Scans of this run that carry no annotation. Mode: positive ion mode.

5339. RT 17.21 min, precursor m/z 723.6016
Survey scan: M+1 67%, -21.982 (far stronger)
59.0605[6], 67.0230[1], 355.0255[2], 647.4818[2], 723.5969[100]

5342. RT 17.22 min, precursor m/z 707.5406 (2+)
86.0964[7], 124.9997[3], 184.0733[100], 185.0770[13]

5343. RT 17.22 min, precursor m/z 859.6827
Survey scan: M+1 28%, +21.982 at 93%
64.9495[7], 100.1119[20], 116.0599[7], 116.9677[53], 152.9884[9], 195.0357[100], 198.8336[7], 271.8550[8], 281.2271[8], 286.3119[8]
335.3139[8], 381.3835[17], 383.3982[21], 431.1995[9], 489.7574[9], 523.1661[8], 647.6424[30], 738.8273[11]

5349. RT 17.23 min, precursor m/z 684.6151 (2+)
59.8959[6], 61.9666[6], 67.4224[7], 79.2529[7], 80.1417[7], 81.5898[9], 94.2160[8], 100.1119[23], 105.0698[99], 106.0734[9]
117.0698[23], 117.8242[7], 122.0965[19], 131.0853[36], 145.1011[11], 161.7437[8], 255.1696[8], 286.1288[8], 327.7350[8], 355.2987[26]
356.3028[11], 381.3790[12], 382.3873[17], 383.3887[36], 384.3258[100], 385.3294[75], 386.3408[79], 387.3443[20], 401.3522[26], 402.3551[24]
411.0882[8], 531.6858[9], 648.6369[40]

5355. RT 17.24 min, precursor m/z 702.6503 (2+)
81.0698[3], 95.0855[4], 105.0698[55], 106.0732[6], 117.0697[22], 118.0727[3], 122.0963[9], 131.0854[27], 132.0888[6], 143.0856[4]
145.1007[10], 159.1165[4], 173.1321[5], 187.1478[4], 201.1637[5], 215.1790[3], 355.2985[15], 356.3017[15], 358.3098[34], 367.2996[6]
368.3014[5], 375.3362[9], 384.3255[93], 385.3287[100], 386.3411[15], 401.3519[40], 402.3555[42], 403.3674[4], 666.6015[13]

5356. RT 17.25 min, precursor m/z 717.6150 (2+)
95.0856[4], 105.0698[65], 106.0731[13], 117.0699[12], 122.0962[13], 131.0853[16], 132.0887[4], 143.0855[4], 145.1011[5], 201.1631[3]
355.2998[7], 356.3024[8], 372.3255[3], 384.3259[52], 385.3289[61], 386.3411[78], 387.3445[100], 401.3517[26], 402.3560[26], 403.3683[18]
404.3717[25], 668.6177[12]

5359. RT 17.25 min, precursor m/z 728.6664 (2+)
56.9585[3], 65.0688[3], 65.8888[4], 67.9734[4], 68.1058[4], 71.5344[4], 76.2463[4], 81.0697[6], 105.0697[60], 117.0698[9]
120.2551[4], 122.0965[13], 131.0855[20], 131.9390[4], 142.6517[4], 145.1011[8], 146.9817[23], 174.9222[4], 210.0881[4], 218.0665[5]
229.1962[4], 235.1270[4], 256.3014[5], 355.2988[19], 367.2987[7], 384.3261[100], 386.3408[49], 387.3454[8], 400.3200[16], 401.3522[51]
403.3675[13], 417.3455[15], 545.4556[6], 665.5961[9]

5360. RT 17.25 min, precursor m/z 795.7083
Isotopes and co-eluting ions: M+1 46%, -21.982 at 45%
91.9977[3], 111.0916[100]

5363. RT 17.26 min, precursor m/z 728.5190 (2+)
50.8060[3], 60.8500[3], 67.3867[3], 68.1126[4], 86.0962[10], 89.0913[5], 95.0853[5], 105.0698[72], 117.0698[16], 120.0804[4]
122.0963[16], 131.0851[20], 143.0856[4], 145.1009[7], 146.9817[31], 171.1163[5], 349.2901[5], 355.2986[11], 367.2985[9], 382.3841[5]
384.3256[100], 386.3397[52], 387.3449[6], 400.3207[12], 401.3527[49], 403.3673[12], 415.5676[4], 417.3456[14], 523.4739[5], 545.4465[5]
665.6030[5], 683.6005[6]

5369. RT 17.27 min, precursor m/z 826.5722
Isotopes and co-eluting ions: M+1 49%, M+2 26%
86.0963[7], 184.0733[100]

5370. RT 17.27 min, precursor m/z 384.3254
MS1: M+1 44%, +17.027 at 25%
59.0492[91], 86.9469[49], 91.9980[78], 103.0755[99], 112.0824[53], 121.0556[52], 290.8685[66], 384.3235[100]

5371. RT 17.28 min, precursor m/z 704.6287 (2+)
86.0963[7], 105.0700[4], 124.9998[3], 184.0732[100], 185.0768[13], 359.3129[3], 385.3303[5], 386.3321[6], 387.3384[3], 704.6359[7]

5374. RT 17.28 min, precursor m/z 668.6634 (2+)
81.0698[4], 83.0853[7], 95.0857[4], 100.1120[42], 101.1095[4], 101.1152[18], 105.0698[100], 106.0730[22], 117.0694[15], 117.1386[9]
118.0728[4], 118.1418[3], 122.0964[9], 123.1001[3], 131.0856[20], 132.0888[6], 145.1011[7], 272.8010[3], 355.2972[5], 356.3019[7]
365.3596[5], 366.3672[6], 367.3735[9], 368.3800[5], 381.3846[6], 382.3881[23], 383.3923[22], 384.3261[26], 384.3990[23], 385.3295[37]
385.4058[24], 386.3419[51], 386.4076[12], 387.3443[75], 404.3700[4], 650.6525[43]

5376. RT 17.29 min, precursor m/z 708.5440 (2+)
86.0964[8], 184.0732[100], 185.0769[24], 186.0773[12], 383.4004[3], 495.2665[10], 551.3298[5], 698.2350[3], 703.5151[3]

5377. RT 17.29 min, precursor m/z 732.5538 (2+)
105.0698[60], 106.0732[20], 117.0698[8], 122.0961[9], 131.0854[13], 132.0890[7], 145.1012[4], 184.0731[23], 355.2986[5], 356.3021[8]
357.3069[4], 384.3258[29], 385.3290[54], 386.3373[63], 387.3443[100], 388.3475[52], 401.3526[14], 402.3556[26], 403.3623[23], 404.3709[23]
405.3750[12], 669.6193[12]

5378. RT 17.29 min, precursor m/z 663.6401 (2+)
57.0702[5], 58.8983[5], 72.4822[6], 100.1120[76], 117.1386[16], 128.4137[6], 196.5335[7], 269.4607[7], 364.3554[27], 381.3835[100]
383.3982[22], 391.3047[6], 397.3782[23], 411.8157[7], 439.2000[19], 477.0894[9], 495.2647[26], 551.3274[16], 568.4991[8], 626.2725[7]
645.6239[25], 649.8173[7], 658.8671[7], 663.6362[16]

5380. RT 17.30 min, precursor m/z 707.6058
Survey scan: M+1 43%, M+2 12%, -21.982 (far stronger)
86.0963[7], 184.0732[100], 185.0768[14], 707.6050[99]

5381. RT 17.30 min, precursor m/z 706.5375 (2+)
86.0963[8], 184.0733[100]

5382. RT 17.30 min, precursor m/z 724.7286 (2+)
59.0606[11], 60.0555[12], 79.4346[8], 100.1121[92], 103.1794[9], 130.5352[9], 175.4277[9], 193.8674[10], 323.3457[9], 364.3559[15]
366.3745[20], 381.3834[100], 383.3994[83], 423.9783[9], 467.4240[11], 647.6436[82]

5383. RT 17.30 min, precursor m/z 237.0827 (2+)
116.9679[100], 134.9785[11], 152.9889[4], 195.0359[38]

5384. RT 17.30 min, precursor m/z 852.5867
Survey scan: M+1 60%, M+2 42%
86.0962[8], 121.0718[3], 121.1438[3], 184.0732[100]

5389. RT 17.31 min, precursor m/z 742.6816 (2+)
54.6265[3], 58.0653[84], 65.1665[3], 105.0698[35], 116.2355[4], 117.0696[10], 122.0964[6], 131.0855[9], 209.4705[4], 215.1835[3]
248.7300[3], 355.2995[5], 384.3255[49], 386.3409[100], 401.3527[23], 403.3690[20], 667.6163[5], 699.3306[5]

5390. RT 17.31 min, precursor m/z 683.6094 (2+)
83.0855[6], 100.1121[59], 101.1155[23], 105.0698[53], 117.0699[21], 117.1385[12], 122.0963[6], 131.0856[27], 143.0855[5], 145.1007[7]
157.1010[4], 159.1164[4], 187.1477[5], 201.1630[3], 300.2343[3], 355.2995[18], 364.3560[9], 365.3615[20], 366.3636[13], 367.2997[6]
381.3832[39], 382.3864[90], 383.3898[58], 384.3256[100], 386.3426[19], 400.3206[4], 401.3524[34], 620.6158[3], 645.6265[4], 647.6350[85]

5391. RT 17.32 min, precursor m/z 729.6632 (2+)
73.0314[3], 76.4622[3], 86.9157[4], 97.5556[3], 105.0698[57], 106.0732[4], 117.0693[19], 122.0964[13], 127.4836[3], 131.0855[22]
145.1011[10], 146.9813[13], 159.1167[5], 173.1319[5], 187.1478[4], 215.1773[3], 251.1741[3], 263.8697[4], 355.2982[12], 367.2994[4]
384.3253[100], 385.3282[37], 386.3412[67], 387.3440[12], 401.3531[36], 402.3553[13], 403.3687[16], 404.3692[5], 412.3571[32], 418.3477[4]
429.3831[16], 444.6990[4], 524.4641[4], 666.5923[5], 667.6129[10]

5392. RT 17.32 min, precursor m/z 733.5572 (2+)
86.0964[8], 95.0853[4], 105.0698[45], 106.0731[25], 107.0767[5], 117.0699[10], 118.0733[4], 122.0961[6], 123.0997[4], 124.9997[3]
131.0857[14], 132.0882[9], 145.1012[5], 146.1045[3], 184.0732[100], 185.0770[13], 356.3017[7], 357.3056[4], 384.3260[23], 385.3291[49]
386.3358[52], 387.3434[77], 388.3474[65], 389.3505[24], 401.3525[10], 402.3552[19], 403.3597[18], 404.3705[17], 405.3745[17], 406.3763[6]
666.5932[4], 670.6232[11]

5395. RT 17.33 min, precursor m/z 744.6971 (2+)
59.0604[6], 60.0557[3], 60.0809[15], 105.0697[41], 117.0696[7], 122.0964[6], 131.0854[10], 145.1006[4], 355.3000[9], 367.2998[4]
384.3253[60], 386.3412[100], 401.3518[32], 403.3677[24], 667.6125[8]

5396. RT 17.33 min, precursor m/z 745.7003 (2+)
60.0557[6], 60.0809[29], 95.0852[4], 105.0697[60], 106.0728[11], 117.0696[11], 122.0964[10], 123.0992[4], 131.0854[12], 132.0890[4]
145.1011[3], 157.1014[4], 355.2986[7], 356.3022[8], 367.2980[4], 368.3016[4], 384.3257[64], 385.3284[65], 386.3410[86], 387.3445[100]
401.3528[34], 402.3555[31], 403.3690[18], 404.3707[28], 668.6185[15]

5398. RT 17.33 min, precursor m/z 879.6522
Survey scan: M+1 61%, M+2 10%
116.9679[41], 195.0360[100]

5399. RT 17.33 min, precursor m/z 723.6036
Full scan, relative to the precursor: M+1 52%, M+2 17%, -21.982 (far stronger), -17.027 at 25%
59.0492[2], 59.0605[5], 158.9515[2], 188.9094[2], 313.0580[2], 431.6571[2], 723.5989[100]

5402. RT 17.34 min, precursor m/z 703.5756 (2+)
86.0964[6], 105.0698[19], 106.0731[5], 117.0698[6], 124.9998[3], 131.0855[8], 132.0888[3], 184.0732[100], 355.2964[3], 356.3012[4]
357.3054[3], 358.3104[9], 359.3131[13], 384.3253[16], 385.3290[31], 386.3327[18], 387.3453[4], 401.3523[7], 402.3555[16], 403.3600[9]
667.6000[4]

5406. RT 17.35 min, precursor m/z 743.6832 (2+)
58.0653[76], 59.0605[100], 62.1002[7], 65.1120[6], 67.2916[6], 77.3300[6], 83.4075[7], 92.7804[8], 105.0698[26], 118.8947[7]
120.8094[6], 121.1834[7], 131.0854[11], 139.7413[8], 230.8205[8], 384.3259[33], 385.3299[21], 386.3410[38], 387.3466[39], 391.5415[9]
402.3569[15], 403.3680[11], 439.8316[9], 442.9737[8], 475.4701[7]

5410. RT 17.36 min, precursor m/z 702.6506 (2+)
81.0696[4], 95.0855[3], 105.0698[51], 106.0731[5], 117.0697[19], 118.0729[3], 120.0806[3], 122.0964[7], 131.0854[27], 132.0889[6]
143.0852[3], 145.1009[10], 146.1042[4], 157.1010[3], 159.1164[4], 173.1325[6], 187.1479[5], 201.1633[4], 215.1793[3], 355.2987[15]
356.3019[14], 358.3102[41], 367.2994[5], 368.3020[6], 375.3375[10], 384.3255[100], 385.3289[94], 386.3421[7], 401.3523[42], 402.3554[45]
666.6000[12]

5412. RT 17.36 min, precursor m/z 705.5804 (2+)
86.0961[8], 124.9998[3], 184.0732[100], 185.0771[5]

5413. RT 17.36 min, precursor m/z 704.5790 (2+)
86.0962[6], 105.0697[8], 106.0730[4], 117.0699[4], 131.0856[4], 132.0888[3], 184.0733[100], 185.0765[13], 357.3056[4], 358.3090[6]
359.3134[7], 360.3151[7], 384.3223[4], 385.3280[19], 386.3338[13], 387.3375[7], 401.3522[3], 402.3540[9], 403.3584[9]

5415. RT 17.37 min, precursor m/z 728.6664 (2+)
75.2272[3], 91.9901[3], 95.0854[5], 105.0698[49], 107.4464[3], 109.1012[5], 117.0699[11], 122.0962[6], 131.0854[18], 145.1010[7]
146.9818[19], 173.1324[4], 233.8558[3], 281.5122[3], 355.2984[10], 367.2952[6], 382.3860[4], 384.3257[100], 386.3409[28], 400.3182[7]
401.3525[52], 402.3553[3], 403.3697[5], 417.3456[9], 472.5952[3], 661.4726[4], 665.5926[10]

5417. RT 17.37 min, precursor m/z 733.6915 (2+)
86.0963[7], 105.0698[16], 106.0732[8], 117.0696[3], 124.9999[3], 131.0855[5], 184.0733[100], 185.0766[14], 384.3248[7], 385.3289[18]
386.3346[16], 387.3436[23], 388.3479[20], 389.3515[9], 401.3540[5], 402.3556[8], 403.3613[7], 404.3692[5], 405.3747[5], 670.6150[3]

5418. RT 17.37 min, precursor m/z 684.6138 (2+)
63.9208[6], 65.1309[6], 78.1210[5], 83.0855[10], 91.9916[15], 96.7462[6], 100.1121[26], 101.1152[16], 103.1333[7], 105.0698[89]
106.0730[12], 117.0696[31], 118.0496[16], 118.0732[9], 122.0963[12], 131.0853[22], 143.0852[8], 145.1011[15], 176.4597[7], 237.7077[7]
266.2732[8], 286.6382[7], 355.2990[15], 356.3020[12], 381.3856[13], 382.3873[31], 383.3921[46], 384.3244[71], 384.3922[18], 385.3288[100]
386.3413[39], 401.3511[29], 402.3554[29], 576.2253[9], 616.2571[7], 648.6378[45]

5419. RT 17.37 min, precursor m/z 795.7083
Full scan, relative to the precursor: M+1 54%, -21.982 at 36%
111.0915[100]

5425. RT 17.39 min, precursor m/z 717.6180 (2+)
91.9979[3], 105.0698[74], 106.0731[12], 117.0699[12], 122.0963[14], 131.0858[20], 132.0886[5], 145.1010[8], 355.2983[10], 356.3013[7]
372.3252[4], 382.3128[4], 384.3258[55], 385.3290[56], 386.3412[75], 387.3446[100], 399.3371[5], 401.3515[27], 402.3554[24], 403.3670[14]
404.3713[22], 417.3458[7], 668.6172[16]

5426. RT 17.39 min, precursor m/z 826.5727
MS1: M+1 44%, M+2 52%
86.0964[6], 184.0733[100]

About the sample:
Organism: Homo sapiens
MS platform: Thermo Q Exactive Orbitrap
Preparation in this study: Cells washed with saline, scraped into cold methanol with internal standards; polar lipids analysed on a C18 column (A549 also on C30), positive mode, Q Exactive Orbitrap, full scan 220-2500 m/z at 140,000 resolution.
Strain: A549
Treatment: 13C3 serine tracer
Genotype: wild type
Time: 24 hours
Method: reversed phase C30, positive mode
Material: lung cancer cells
Dataset: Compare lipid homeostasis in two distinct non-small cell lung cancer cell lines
